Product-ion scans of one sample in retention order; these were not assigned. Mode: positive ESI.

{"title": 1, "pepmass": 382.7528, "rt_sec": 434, "mz": [223.143,225.096,227.097,243.059,253.071,261.116,263.127,265.080,267.157,269.155,271.116,273.139,279.061,281.164,283.181,293.228,295.105,297.135,299.168,303.185,305.132,319.265,321.144,322.105,323.160,325.151,335.182,337.199,339.151,341.148,345.120,347.143,353.164,363.149,364.210,365.200], "int": [0.311,0.160,0.167,0.105,0.097,0.204,0.153,0.093,0.138,0.171,0.152,0.086,0.127,0.136,0.306,0.131,0.091,0.156,0.161,0.288,0.409,0.097,0.295,0.105,0.389,0.280,0.277,0.212,0.221,0.092,0.366,0.269,0.303,1.000,0.243,0.865]}

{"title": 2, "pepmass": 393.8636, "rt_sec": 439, "mz": [173.160,225.120,239.172,241.120,243.110,255.126,263.139,273.170,275.144,277.113,279.127,281.123,287.149,289.131,291.058,305.201,313.103,315.191,317.146,319.184,329.153,331.166,333.148,335.173,339.166,347.178,348.173,349.194,351.147,357.205,358.174,359.136,365.203,375.167,376.147,377.158], "int": [0.066,0.083,0.121,0.120,0.563,0.084,0.113,0.077,0.061,0.083,0.067,0.102,0.182,0.131,0.086,0.085,0.062,0.129,0.173,0.095,0.095,0.189,0.234,0.295,0.061,0.322,0.109,0.424,0.093,0.194,0.106,0.179,0.087,1.000,0.166,0.540]}

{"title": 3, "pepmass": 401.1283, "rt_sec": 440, "mz": [157.049,227.158,347.154,353.184,363.217,365.173,381.175,383.185,384.163], "int": [0.044,0.079,0.067,0.083,0.044,0.259,0.115,1.000,0.105]}

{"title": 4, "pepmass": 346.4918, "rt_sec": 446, "mz": [282.333,310.282,328.283,329.265], "int": [0.040,0.157,1.000,0.225]}

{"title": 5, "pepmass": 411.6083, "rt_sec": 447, "mz": [243.141,255.125,256.082,259.114,271.220,287.156,291.181,295.128,303.164,305.152,331.196,333.238,347.154,349.189,350.123,351.173,357.144,365.162,366.152,367.168,369.169,375.149,376.161,377.130,392.237,393.147,394.119,395.117], "int": [0.063,0.103,0.057,0.042,0.051,0.055,0.063,0.062,0.040,0.057,0.060,0.056,0.094,0.440,0.065,0.086,0.084,0.205,0.074,0.052,0.051,0.491,0.180,0.073,0.056,1.000,0.232,0.129]}

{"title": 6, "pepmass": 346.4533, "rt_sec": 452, "mz": [275.119,301.193,302.224,310.266,317.137,319.153,327.194,328.271,329.161,330.204], "int": [0.045,0.076,0.058,0.154,0.087,0.053,0.177,1.000,0.299,0.063]}

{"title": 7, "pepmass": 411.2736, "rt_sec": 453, "mz": [227.095,243.105,251.100,257.127,259.120,268.109,271.042,283.212,287.157,291.182,293.107,295.111,297.146,305.151,307.126,315.134,319.214,323.121,331.121,333.099,335.165,347.202,349.184,351.169,353.136,363.129,365.160,367.121,373.111,375.158,376.173,381.270,391.100,392.140,393.149,394.116], "int": [0.067,0.110,0.066,0.085,0.112,0.073,0.105,0.093,0.070,0.071,0.093,0.143,0.074,0.115,0.090,0.085,0.071,0.073,0.105,0.175,0.065,0.223,0.162,0.189,0.107,0.134,0.225,0.090,0.120,0.292,0.085,0.069,0.438,0.166,1.000,0.117]}

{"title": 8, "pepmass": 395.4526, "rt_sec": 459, "mz": [195.140,221.164,225.167,239.056,243.117,255.094,263.172,265.103,273.181,275.217,279.104,281.120,289.171,291.152,293.125,305.155,307.213,309.196,315.172,317.219,319.157,321.163,331.165,333.182,335.167,337.146,349.191,350.212,351.159,353.139,359.182,375.117,376.087,377.166,378.189,379.163], "int": [0.080,0.060,0.070,0.058,0.317,0.117,0.080,0.056,0.056,0.078,0.078,0.067,0.114,0.206,0.152,0.061,0.152,0.063,0.093,0.081,0.081,0.077,0.240,0.178,0.251,0.073,0.288,0.067,0.123,0.079,0.158,0.091,0.081,0.616,0.130,1.000]}

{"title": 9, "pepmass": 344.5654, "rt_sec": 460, "mz": [241.182,280.292,281.238,298.266,299.248,308.185,309.272,326.244,327.241], "int": [0.116,0.371,0.136,0.532,0.058,0.056,0.056,1.000,0.188]}

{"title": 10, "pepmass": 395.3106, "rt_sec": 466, "mz": [221.141,223.157,225.115,241.144,243.130,244.123,253.137,263.174,277.153,279.183,281.093,289.156,291.150,293.150,303.163,307.143,313.140,317.120,318.154,319.167,331.199,332.175,333.178,335.180,337.151,341.152,349.184,350.171,351.098,353.113,359.153,360.145,375.166,376.198,377.169,378.140], "int": [0.093,0.093,0.149,0.332,0.802,0.099,0.076,0.135,0.072,0.069,0.070,0.085,0.200,0.102,0.087,0.134,0.095,0.134,0.080,0.144,0.211,0.070,0.075,0.278,0.109,0.072,0.534,0.118,0.070,0.074,0.295,0.131,0.219,0.091,1.000,0.265]}

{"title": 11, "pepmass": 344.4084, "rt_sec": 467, "mz": [240.233,241.196,280.253,298.197,326.266], "int": [1.000,0.139,0.064,0.050,0.212]}

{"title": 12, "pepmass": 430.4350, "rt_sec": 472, "mz": [303.208,304.227,313.189,331.186,332.264,341.179,349.207,359.170,360.179,367.214,377.212,378.209,395.173,395.684,396.158,413.193], "int": [0.149,0.040,0.059,0.128,0.046,0.051,0.109,0.253,0.068,0.044,0.575,0.214,1.000,0.084,0.190,0.116]}

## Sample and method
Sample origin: Fungi
MS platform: amaZon X
Preparation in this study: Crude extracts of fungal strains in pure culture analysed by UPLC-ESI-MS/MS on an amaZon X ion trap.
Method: UPLC-ESI-MS/MS, amaZon X
Material: crude extract of pure fungal culture
Setting: root endosphere isolate
Dataset: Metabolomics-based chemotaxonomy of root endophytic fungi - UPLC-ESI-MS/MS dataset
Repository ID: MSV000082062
